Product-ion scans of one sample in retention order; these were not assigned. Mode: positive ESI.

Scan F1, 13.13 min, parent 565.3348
Peak m/z,INTENSITY
97.0660,23
99.1198,26
111.0378,33
123.0812,25
139.0343,23
141.1305,24
149.0536,34
183.1720,29
209.0850,24
277.2160,24
279.1264,28
282.2800,108
291.1256,24
293.1391,29
309.3049,24
309.3297,40
310.3083,108
311.3136,44
364.2613,26
377.1891,28
562.4185,33
565.3347,999

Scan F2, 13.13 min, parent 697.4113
Peak m/z,INTENSITY
127.0380,39
139.1119,75
151.1504,41
155.0713,35
160.9913,37
163.1009,36
183.0656,39
184.0725,48
271.1496,34
313.3336,34
325.3106,45
331.1445,42
339.2924,35
370.2220,47
392.3746,51
463.2166,40
477.4722,35
670.4397,33
694.4044,42
695.4828,69
695.6174,55
697.4108,999

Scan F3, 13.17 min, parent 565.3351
Peak m/z,INTENSITY
111.0318,22
123.0415,26
137.0624,25
157.0988,22
183.1017,30
210.0736,24
221.1459,25
281.2933,27
282.2716,146
283.2833,41
299.3032,24
304.1196,23
310.0909,27
310.3080,56
311.3080,48
327.3365,26
489.4022,22
516.1062,26
517.2120,24
547.4745,24
563.3510,25
565.3348,999

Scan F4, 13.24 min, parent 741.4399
Peak m/z,INTENSITY
125.0002,63
184.0730,999
185.0755,61
741.4370,476

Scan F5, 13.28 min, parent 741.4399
Peak m/z,INTENSITY
86.0971,68
124.9984,129
184.0734,999
185.0797,67
683.6280,41
739.3871,42
741.4420,471

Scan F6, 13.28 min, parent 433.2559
Peak m/z,INTENSITY
109.1004,50
113.0618,52
124.9988,53
126.0007,55
151.0791,50
157.0842,74
169.0332,82
172.9871,56
184.0758,105
194.1595,53
227.1108,53
233.1348,52
235.1302,70
241.9978,52
254.8995,50
275.9819,59
331.1788,52
385.2622,53
431.1844,55
431.2250,88
431.3554,64
433.2534,999

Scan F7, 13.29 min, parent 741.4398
Peak m/z,INTENSITY
124.9997,98
184.0731,999
185.0765,45
741.4410,437

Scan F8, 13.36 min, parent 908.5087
Peak m/z,INTENSITY
81.0684,42
104.1072,79
135.1165,40
146.9847,118
166.0591,42
183.0985,45
184.0731,110
221.0664,43
245.8939,48
246.9049,150
265.9881,40
272.0037,49
303.9888,132
305.9787,999
306.9830,266
347.0175,45
356.0800,40
522.2263,43
639.4949,70
780.5587,57
906.4921,417
908.5121,421

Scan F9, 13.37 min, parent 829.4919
Peak m/z,INTENSITY
101.0579,43
125.0018,85
146.9781,109
184.0737,999
185.0733,97
231.9334,43
825.6415,111
829.4927,284

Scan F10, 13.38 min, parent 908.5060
Peak m/z,INTENSITY
104.1065,148
146.9828,70
184.0703,67
246.9053,78
268.0042,59
283.9987,90
303.9885,104
305.9789,999
306.9785,93
307.9879,91
639.4943,52
904.5062,41
906.4891,310
908.5038,433

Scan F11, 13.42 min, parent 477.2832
Peak m/z,INTENSITY
121.0674,52
165.0891,36
173.9798,67
189.0224,36
196.0059,52
199.1686,56
206.9154,36
214.0852,36
220.0201,32
238.8362,57
251.0009,45
251.0454,105
252.0498,58
290.0084,35
307.1112,36
366.1627,31
372.7654,32
418.1747,54
419.2320,71
419.3220,49
475.2715,67
477.2836,999

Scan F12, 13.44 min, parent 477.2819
Peak m/z,INTENSITY
125.0901,34
181.1223,49
184.0725,34
191.1418,36
197.0782,35
221.1595,32
235.0969,35
250.8511,33
251.0486,84
255.1153,35
269.0539,39
311.1444,36
330.1740,41
347.2229,32
363.1805,36
364.1796,54
387.7296,36
406.0249,34
419.2268,70
475.1788,39
475.2794,82
477.2833,999

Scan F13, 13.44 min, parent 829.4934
Peak m/z,INTENSITY
86.0957,115
107.0820,42
124.9986,79
157.1042,42
184.0732,999
201.0673,63
227.1285,49
251.1366,43
266.8204,67
285.0927,47
365.1866,43
418.2243,47
478.3246,131
546.2485,48
579.2921,50
624.3235,49
825.6721,160
826.6603,124
826.7178,47
827.4915,42
827.6220,53
829.4911,719

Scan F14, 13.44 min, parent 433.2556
Peak m/z,INTENSITY
101.0601,48
103.0737,46
109.0661,68
137.0587,49
139.0757,54
165.0925,70
171.0319,51
184.0739,74
201.0284,46
207.0172,57
212.0995,48
237.0312,62
252.0593,71
255.0904,46
257.9881,51
354.9886,49
363.1248,53
375.2819,48
426.8125,62
431.2173,70
431.3938,56
433.2573,999

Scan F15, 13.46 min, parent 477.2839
Peak m/z,INTENSITY
98.1041,44
99.0458,49
126.9836,43
137.0579,33
165.1624,36
167.0342,31
171.9873,52
187.0214,39
193.0484,31
193.8581,33
237.1049,48
259.0698,36
307.1025,67
345.1473,32
356.1598,33
365.1627,36
365.8221,51
447.1725,36
475.2495,49
475.2968,63
475.3484,48
477.2834,999

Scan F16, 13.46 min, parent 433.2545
Peak m/z,INTENSITY
109.0636,83
111.0425,98
123.0404,88
124.9964,78
125.1282,90
137.0599,95
147.1124,95
166.0636,83
167.0975,81
172.0554,78
213.1093,83
293.0988,107
321.2496,78
349.1860,83
361.1632,98
377.2387,78
381.9294,95
407.0166,83
408.2493,81
430.7004,93
431.3282,78
433.2567,999

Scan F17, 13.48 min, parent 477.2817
Peak m/z,INTENSITY
123.0781,41
137.0600,48
143.9679,41
177.0887,58
193.1216,45
220.0067,51
231.0981,42
242.8228,41
256.1288,41
273.2494,48
307.0818,40
307.1854,89
365.1632,87
403.3639,47
407.1849,64
417.3213,85
419.2356,57
430.2813,75
474.3995,43
475.2102,67
475.2616,41
477.2850,999

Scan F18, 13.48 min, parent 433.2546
Peak m/z,INTENSITY
81.0668,83
86.0929,94
125.0013,81
138.0644,90
162.9902,77
164.9953,106
165.0556,90
166.1664,100
173.1140,69
184.0750,75
192.0995,67
192.9146,77
209.0804,87
223.0837,67
239.0589,94
243.1231,71
249.0344,73
256.0115,100
261.8863,69
309.2014,79
361.2213,69
433.2538,999

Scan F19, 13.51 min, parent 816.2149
Peak m/z,INTENSITY
124.9996,51
184.0728,999
185.0762,69
239.0963,54
299.0641,57
355.0682,125
356.0702,59
812.6143,116
813.6152,62
813.6828,44
814.6304,60

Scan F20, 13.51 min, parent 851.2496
Peak m/z,INTENSITY
86.0968,143
124.9976,164
184.0728,843
223.0644,300
225.0423,270
267.0004,231
281.0496,231
285.0103,390
297.0853,172
299.0625,600
355.0661,999
356.0717,283
357.0708,158
359.0244,210
371.1022,797
372.0992,183
373.0970,149
445.1188,250
446.1195,190
675.9742,183
807.9978,793
809.0095,183

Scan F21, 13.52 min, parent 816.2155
Peak m/z,INTENSITY
124.9998,70
184.0734,999
185.0774,116
225.0429,42
239.0954,68
285.0111,45
299.0617,138
300.0619,61
355.0714,282
356.0675,90
357.0652,43
812.6171,203
813.6252,96
813.6833,79
814.6263,84

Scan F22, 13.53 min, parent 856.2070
Peak m/z,INTENSITY
184.0742,758
223.0585,200
225.0395,367
227.0385,255
252.9697,183
266.9957,328
281.0490,264
285.0157,261
286.0060,172
287.0172,189
299.0559,291
301.0593,244
355.0727,452
356.0689,397
357.0659,644
359.0348,386
371.1032,297
372.1000,314
373.0930,261
445.1147,186
447.1201,266
856.2004,999

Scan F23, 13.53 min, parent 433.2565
Peak m/z,INTENSITY
86.0959,123
95.0850,117
109.1017,108
118.9470,111
123.0456,176
125.0946,145
152.9974,105
169.0064,139
174.9914,130
177.0181,102
177.0856,123
184.0771,274
184.9114,105
189.0945,111
194.9976,194
211.0811,151
219.0890,154
295.1060,154
323.1536,105
337.1769,163
431.3541,166
433.2545,999

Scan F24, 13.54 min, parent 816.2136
Peak m/z,INTENSITY
125.0001,61
149.0450,47
184.0729,999
185.0775,50
239.0956,60
299.0605,109
355.0706,198
356.0692,46
812.6134,118
813.6178,115
813.6866,65
814.6308,84

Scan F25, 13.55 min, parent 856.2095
Peak m/z,INTENSITY
86.0971,106
149.0409,110
179.0657,99
184.0728,999
185.0812,96
207.0316,111
283.0241,113
284.0047,93
285.0093,202
299.0561,122
300.0591,165
300.0853,123
355.0763,243
356.0678,178
357.0629,286
359.0272,110
360.0331,93
371.0970,120
372.1070,153
374.1042,106
852.6776,98
856.2054,404

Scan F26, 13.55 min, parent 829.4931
Peak m/z,INTENSITY
95.0833,92
124.9786,106
124.9967,284
135.1001,102
146.9849,154
184.0742,999
185.0776,111
233.1822,98
253.0835,115
305.9805,88
355.0738,154
462.3277,98
491.2704,106
659.3608,96
699.9390,98
773.5051,154
786.5952,113
798.0732,92
826.6823,134
827.6123,134
827.6733,127
829.4862,893

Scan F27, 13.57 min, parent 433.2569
Peak m/z,INTENSITY
99.0463,54
121.0968,54
123.0397,58
140.0399,51
149.1314,47
151.0001,52
165.0513,48
165.0928,49
166.0638,55
167.0713,52
169.0656,60
171.1470,48
185.0742,47
190.9114,70
205.0020,48
277.2537,52
317.1826,51
337.1472,63
359.0437,56
417.2589,59
431.3291,55
433.2561,999

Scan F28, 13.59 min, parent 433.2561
Peak m/z,INTENSITY
80.9479,76
119.0855,76
121.0973,80
137.0074,76
169.0412,92
170.9687,108
181.0819,82
184.0742,76
185.0670,137
199.0013,76
209.0750,78
212.9395,85
219.1471,101
241.0539,117
258.0034,82
272.9960,80
374.2623,85
418.0450,124
419.2566,110
431.2863,156
431.3593,94
433.2528,999

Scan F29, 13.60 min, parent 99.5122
Peak m/z,INTENSITY
78.9985,307
79.9974,127
88.0032,103
88.9995,206
93.0031,87
97.0091,999
98.0052,166

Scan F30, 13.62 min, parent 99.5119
Peak m/z,INTENSITY
79.0025,110
88.0020,322
89.0009,210
92.9507,87
97.0093,999
97.9506,131
98.0074,207

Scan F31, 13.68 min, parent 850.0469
Peak m/z,INTENSITY
86.0970,92
184.0731,999
185.0759,74
207.9234,81
235.0344,60
237.9430,66
285.9994,74
293.9837,98
381.9985,74
408.9863,66
451.9561,66
472.0875,68
519.1487,68
600.3105,68
609.3713,63
696.0185,77
808.0035,716
809.0060,201
817.4103,65
836.5643,77
847.6327,90
850.0592,71

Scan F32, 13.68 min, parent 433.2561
Peak m/z,INTENSITY
83.0226,83
83.0852,104
99.0796,113
113.0513,110
116.0633,83
124.9886,81
146.0755,97
149.0930,81
162.9742,97
179.0202,85
184.0750,127
191.0654,83
193.0794,143
207.0437,110
211.0934,108
217.0607,117
227.0466,94
317.7610,113
336.9450,108
431.1965,129
431.3542,157
433.2575,999

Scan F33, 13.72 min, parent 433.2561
Peak m/z,INTENSITY
97.0995,79
105.0709,87
118.0872,77
121.0991,72
168.0525,66
184.0706,81
187.0075,85
190.8936,83
193.0820,85
199.0782,70
213.0043,79
217.1171,66
217.1918,68
229.0004,70
237.1204,70
237.1520,74
280.9022,87
333.1700,66
365.1660,70
431.2819,131
431.3590,101
433.2552,999

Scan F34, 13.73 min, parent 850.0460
Peak m/z,INTENSITY
86.0965,143
99.0421,67
113.0608,97
125.0185,67
130.9743,73
145.1027,97
184.0723,714
185.0773,113
191.0624,68
191.8942,70
228.9068,67
245.9381,88
251.1219,68
270.9951,75
299.9291,92
319.9264,113
697.4385,75
735.9982,77
808.0070,999
809.0020,192
811.5653,75
850.0555,262

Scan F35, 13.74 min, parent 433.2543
Peak m/z,INTENSITY
86.0916,56
99.0468,58
101.8643,61
115.9549,66
117.0774,142
123.0411,65
133.0928,65
153.0499,59
178.0930,54
184.0739,121
191.1146,56
193.1563,56
206.0962,56
229.9993,56
251.1416,59
267.2095,63
278.9797,58
346.9772,59
350.1602,66
363.1942,68
373.1852,66
433.2589,999

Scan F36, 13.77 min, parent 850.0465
Peak m/z,INTENSITY
81.0683,119
123.0782,84
184.0729,972
186.0873,119
216.1374,84
237.9479,86
245.9385,90
299.9179,185
407.9669,90
449.9697,103
478.3367,144
563.9597,92
575.5002,103
675.9789,107
691.4730,111
699.2640,113
808.0050,999
809.0009,144
837.7981,88
846.4969,90
846.6490,86
850.0356,123

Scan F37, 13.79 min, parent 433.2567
Peak m/z,INTENSITY
93.0704,85
111.0810,100
119.0838,88
123.1138,98
144.0135,98
153.0413,95
188.0824,90
194.1309,110
201.0234,100
207.0029,105
219.0251,123
229.0357,123
229.1936,90
231.0506,115
259.1334,90
300.1267,88
371.1044,95
376.2189,128
413.0388,100
414.1143,100
431.2888,133
433.2588,999

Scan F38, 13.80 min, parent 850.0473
Peak m/z,INTENSITY
123.0404,95
123.0792,72
125.0001,67
184.0732,924
190.8955,69
236.0306,62
236.9675,62
246.9413,60
253.9292,69
289.9402,66
380.9074,79
500.9498,63
521.2787,62
543.9564,114
656.9902,88
698.2480,59
808.0027,999
808.9953,116
809.9921,73
846.6149,72
847.6595,69
850.0452,113

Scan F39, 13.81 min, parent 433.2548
Peak m/z,INTENSITY
86.0944,94
109.0316,94
118.9636,94
121.0648,92
121.1029,92
123.1191,100
152.9897,83
156.9792,83
163.1401,111
177.0900,103
191.9002,94
192.0779,114
237.1075,97
239.1613,89
264.8662,92
278.1772,103
363.1703,105
377.1211,94
403.8487,89
413.3474,80
431.2401,119
433.2581,999

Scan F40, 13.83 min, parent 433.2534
Peak m/z,INTENSITY
79.0545,78
81.0682,78
111.0424,173
134.0667,85
153.1239,69
160.9708,109
163.0148,93
164.9826,74
178.9024,85
181.0278,78
184.0754,104
197.0873,74
246.0881,71
259.2012,95
269.0446,90
280.8256,114
339.1432,83
362.1862,90
397.6759,83
415.9344,71
431.2932,197
433.2588,999

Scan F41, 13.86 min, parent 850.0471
Peak m/z,INTENSITY
104.1069,95
184.0710,525
212.0572,62
239.2477,65
247.9349,67
255.1662,62
285.1291,104
301.1743,65
305.9655,61
371.1080,107
453.7290,64
476.2358,114
563.5110,64
655.9761,61
675.9730,67
768.9954,62
808.0049,999
809.0051,205
846.5446,61
847.6214,67
848.5203,67
850.0457,174

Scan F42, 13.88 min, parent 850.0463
Peak m/z,INTENSITY
124.9956,45
133.0856,43
151.0454,46
184.0759,443
187.9440,50
209.0809,52
246.9213,112
317.9408,49
319.9367,91
355.0670,76
385.3573,48
471.9593,54
563.9542,55
575.5139,46
601.5150,42
730.5054,43
807.9968,999
809.0004,185
847.6726,52
850.0483,130

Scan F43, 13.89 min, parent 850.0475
Peak m/z,INTENSITY
109.0996,77
177.0874,67
184.0727,917
190.8990,97
230.0347,82
236.9577,67
250.9297,82
254.9711,108
267.0009,75
297.9685,68
391.2194,68
477.2459,75
478.3121,73
655.9643,142
675.9771,72
807.9116,150
808.0039,999
808.9952,180
847.4443,73
847.5083,97
847.6370,82
850.0497,212

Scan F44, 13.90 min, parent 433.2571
Peak m/z,INTENSITY
80.9467,50
93.0694,44
144.9761,46
159.0753,69
164.0064,61
172.9863,50
182.0434,49
183.0392,47
209.0100,55
217.0309,46
228.8736,60
235.0659,58
249.1041,50
255.9108,52
269.0887,49
277.1775,50
361.2609,60
406.8601,50
415.3748,61
426.2957,88
431.3510,75
433.2569,999

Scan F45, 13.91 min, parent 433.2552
Peak m/z,INTENSITY
85.0941,79
86.1013,98
125.0581,69
137.0562,142
141.0001,86
151.0156,86
159.0517,88
176.0963,69
180.0023,69
190.9030,69
197.0831,79
211.1303,75
213.0501,98
221.0592,73
223.0920,73
264.2716,123
328.9084,69
343.1974,77
390.9699,79
431.1925,79
431.3452,75
433.2581,999

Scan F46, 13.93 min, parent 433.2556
Peak m/z,INTENSITY
125.0862,90
127.0727,79
134.1106,65
146.9910,48
147.1143,48
159.0627,50
166.0903,98
192.9095,72
197.0794,57
267.0571,55
267.0858,55
268.1233,55
304.9016,65
306.1660,52
309.1259,48
311.1561,62
347.8106,48
367.8140,50
371.0844,50
392.7850,60
431.3025,59
433.2550,999

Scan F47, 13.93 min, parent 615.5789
Peak m/z,INTENSITY
85.0678,61
99.0453,63
121.1002,91
139.1092,50
148.9595,56
165.0889,58
184.0743,91
197.0848,55
216.9858,51
228.9098,51
232.9146,50
252.9313,66
263.1471,70
267.1263,83
329.1768,50
413.1758,54
432.0694,54
563.4139,78
571.4760,52
612.3697,72
613.2841,80
615.5800,999

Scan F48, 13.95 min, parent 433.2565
Peak m/z,INTENSITY
86.0981,65
97.0646,77
98.9843,63
133.0875,56
137.1384,70
148.0992,61
151.0711,76
161.0922,59
165.0855,59
169.1117,72
184.0680,142
184.9777,65
190.9002,157
207.1475,88
221.1140,70
227.0565,56
252.0351,56
253.0827,68
253.1155,92
363.1964,58
431.3401,106
433.2613,999

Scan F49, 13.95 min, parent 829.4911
Peak m/z,INTENSITY
86.0977,189
101.0573,72
119.0583,75
141.0518,62
146.9844,237
184.0724,999
185.0709,73
195.0927,67
201.0933,64
220.1427,65
245.9359,121
250.0997,64
286.0284,78
528.3469,65
579.3062,78
651.5011,62
651.5504,67
696.0098,67
775.5391,69
825.5292,73
826.6826,113
829.4926,847

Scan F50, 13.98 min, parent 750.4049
Peak m/z,INTENSITY
124.9975,136
173.1314,53
184.0727,999
185.0780,155
317.0544,59
331.1437,61
387.2101,82
487.1835,53
524.5897,42
631.4374,45
693.3439,85
694.3370,56
695.3475,98
709.2539,45
709.3775,787
710.2776,47
710.3812,339
711.3874,419
712.3877,246
746.5689,111
747.5839,104
748.5847,108

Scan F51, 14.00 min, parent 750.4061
Peak m/z,INTENSITY
86.0955,51
125.0003,174
184.0730,981
185.0795,82
219.0904,48
299.0303,55
331.1454,80
333.0664,78
471.1517,62
487.1900,56
693.3436,167
695.3400,100
696.3358,50
709.3777,999
710.3832,308
711.3828,707
712.3863,184
713.3869,78
746.5767,124
747.5754,158
748.3793,59
748.5740,79

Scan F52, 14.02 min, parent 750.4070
Peak m/z,INTENSITY
87.0552,61
125.0008,57
137.0553,53
184.0732,561
185.0747,86
251.0815,50
300.0318,47
331.1451,85
693.3580,91
694.3502,55
695.3489,118
696.3506,47
709.3803,999
710.3819,383
711.3784,465
712.3768,200
713.3749,62
746.5739,198
747.5832,102
748.5618,53

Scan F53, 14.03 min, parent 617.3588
Peak m/z,INTENSITY
111.0785,405
113.0653,326
119.0527,268
123.0466,226
123.0928,231
177.0896,242
219.1729,720
228.9061,300
238.1268,263
259.1694,289
269.9386,310
277.1788,279
292.9175,279
311.9345,394
331.9500,473
334.9341,242
455.9902,347
531.2932,315
540.0074,331
558.0229,231
615.5714,999
617.3565,878

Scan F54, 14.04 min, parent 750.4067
Peak m/z,INTENSITY
125.0005,65
184.0728,522
185.0776,116
219.0934,54
331.1490,47
387.2075,42
431.1150,71
487.1864,47
653.3315,51
693.3510,123
694.3577,90
695.3448,86
709.3805,999
710.3843,628
711.3805,674
712.3794,183
713.3808,46
746.5803,89
747.5838,106
748.5862,124

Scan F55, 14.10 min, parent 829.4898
Peak m/z,INTENSITY
86.0973,100
91.0607,45
117.0693,42
146.9815,133
181.0483,53
184.0723,999
191.0309,49
210.9207,60
227.0853,42
313.1184,55
362.8029,63
506.3595,43
635.6130,48
737.0150,45
783.4841,43
825.4053,43
825.4651,43
825.6196,43
826.6896,77
827.1058,55
827.6677,74
829.4940,543

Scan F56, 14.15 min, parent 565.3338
Peak m/z,INTENSITY
213.1053,17
227.0906,26
236.1325,17
281.2940,17
282.2776,125
283.2846,51
299.3148,29
307.1560,17
309.3289,31
310.3112,201
317.2124,19
327.3409,29
328.3368,18
379.2216,21
495.2605,17
509.2780,21
509.3756,22
520.3257,22
521.2686,17
562.4402,18
563.2617,18
565.3350,999

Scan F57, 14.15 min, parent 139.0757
Peak m/z,INTENSITY
79.0194,77
80.9487,101
101.0713,71
111.0903,79
121.0898,79
126.9601,46
139.0766,999

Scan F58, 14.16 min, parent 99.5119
Peak m/z,INTENSITY
78.9944,91
84.9915,186
88.0035,722
88.9976,146
97.0085,999
97.1232,80
98.0057,405

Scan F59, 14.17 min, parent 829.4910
Peak m/z,INTENSITY
81.0684,84
87.1003,50
109.0991,49
146.9828,239
166.0613,80
174.1013,44
184.0732,999
186.0757,111
203.0389,44
223.0959,46
254.9044,48
299.0645,53
328.8434,50
329.1599,97
463.3372,43
524.9944,64
649.5252,50
825.6582,52
826.5721,52
826.6552,63
827.5825,45
829.4917,346

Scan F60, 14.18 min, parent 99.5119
Peak m/z,INTENSITY
80.9333,91
83.9974,54
88.0037,516
97.0089,999
97.9971,106

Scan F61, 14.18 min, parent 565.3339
Peak m/z,INTENSITY
80.9502,20
177.0446,18
184.0721,18
237.1024,28
239.1249,33
243.0984,23
258.8733,26
261.1076,20
267.1107,19
271.1265,24
282.2764,146
283.2781,25
299.3141,36
309.3280,34
310.3098,106
311.3113,67
327.3496,20
519.3239,32
554.9632,23
562.3892,21
563.3692,38
565.3355,999

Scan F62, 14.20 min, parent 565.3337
Peak m/z,INTENSITY
209.1169,19
211.0983,17
233.0456,23
233.1166,24
239.0915,15
239.1153,22
253.1536,17
273.1433,27
276.9333,15
282.2771,122
283.2772,29
291.1606,20
299.3019,24
309.3270,30
310.3136,120
311.3138,42
390.2428,17
396.9182,17
399.2134,19
563.1246,16
563.4582,16
565.3356,999

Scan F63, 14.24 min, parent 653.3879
Peak m/z,INTENSITY
124.9957,21
137.1318,16
184.0687,22
207.0572,17
264.2655,129
265.1177,24
265.2668,55
271.1509,41
279.1996,18
279.2839,19
282.2786,17
331.1868,20
480.7307,16
581.3172,19
582.2756,17
603.4164,17
614.6301,26
615.6317,23
627.3249,21
632.6266,80
633.6404,40
653.3853,999

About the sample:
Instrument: maXis 4G
Study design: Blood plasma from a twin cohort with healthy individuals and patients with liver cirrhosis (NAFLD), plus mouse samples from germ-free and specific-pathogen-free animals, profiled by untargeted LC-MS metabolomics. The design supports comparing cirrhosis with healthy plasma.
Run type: blank
Title: Nobel twin study blood plasma
Accession: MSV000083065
